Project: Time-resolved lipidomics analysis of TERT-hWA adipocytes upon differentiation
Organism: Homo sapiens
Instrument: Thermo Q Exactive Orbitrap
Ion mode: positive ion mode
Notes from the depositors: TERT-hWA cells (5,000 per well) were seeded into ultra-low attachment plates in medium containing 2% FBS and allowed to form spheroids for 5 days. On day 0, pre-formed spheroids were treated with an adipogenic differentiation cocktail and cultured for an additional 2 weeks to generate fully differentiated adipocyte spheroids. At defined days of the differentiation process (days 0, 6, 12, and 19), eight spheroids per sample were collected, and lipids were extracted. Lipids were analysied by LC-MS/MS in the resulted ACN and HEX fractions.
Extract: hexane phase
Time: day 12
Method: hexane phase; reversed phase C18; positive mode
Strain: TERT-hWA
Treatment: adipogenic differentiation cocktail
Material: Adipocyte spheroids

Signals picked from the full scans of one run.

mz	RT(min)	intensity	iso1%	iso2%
659.5805	13.97	2.1e5	-	-
793.6150	13.97	1.8e5	-	-
637.5423	13.97	1.8e5	-	-
724.6096	13.97	1.4e5	-	-
826.7111	13.97	1.4e5	-	-
876.7304	13.97	7.4e4	-	-
694.8330	13.97	6.9e4	-	-
783.6919	13.97	6.4e4	-	-
305.2524	13.97	5.5e4	-	-
310.9131	13.97	5.2e4	-	-
832.7035	14.02	2.7e5	66	-
837.6590	14.02	2.3e5	53	-
355.2826	14.02	1.2e5	-	-
781.6760	14.02	6.9e4	-	-
332.2064	14.02	6.0e4	-	-
467.3738	14.02	5.7e4	-	-
497.4250	14.02	5.4e4	-	-
974.8117	14.02	4.7e4	-	-
806.6871	14.06	3.0e5	56	-
798.5734	14.06	2.7e5	52	-
803.5291	14.11	1.5e5	-	-
761.5704	14.11	1.2e5	67	-
272.2587	14.11	4.7e4	-	-
805.6531	14.15	7.7e4	-	-
723.6327	14.15	5.8e4	-	-
251.1279	14.15	4.6e4	-	-
732.6139	14.20	3.8e5	44	-
699.5537	14.20	2.1e5	53	-
737.5707	14.20	1.8e5	57	-
715.5275	14.20	8.4e4	-	-
760.6450	14.20	7.5e4	-	-
276.8788	14.20	4.8e4	-	-
604.7906	14.20	4.5e4	-	-
685.4366	14.24	2.4e5	-	-
701.4101	14.24	1.3e5	56	-
785.6278	14.24	1.3e5	-	-
780.6707	14.24	1.2e5	-	-
878.7423	14.24	7.5e4	-	-
752.7911	14.24	5.7e4	-	-
513.4202	14.24	5.1e4	-	-
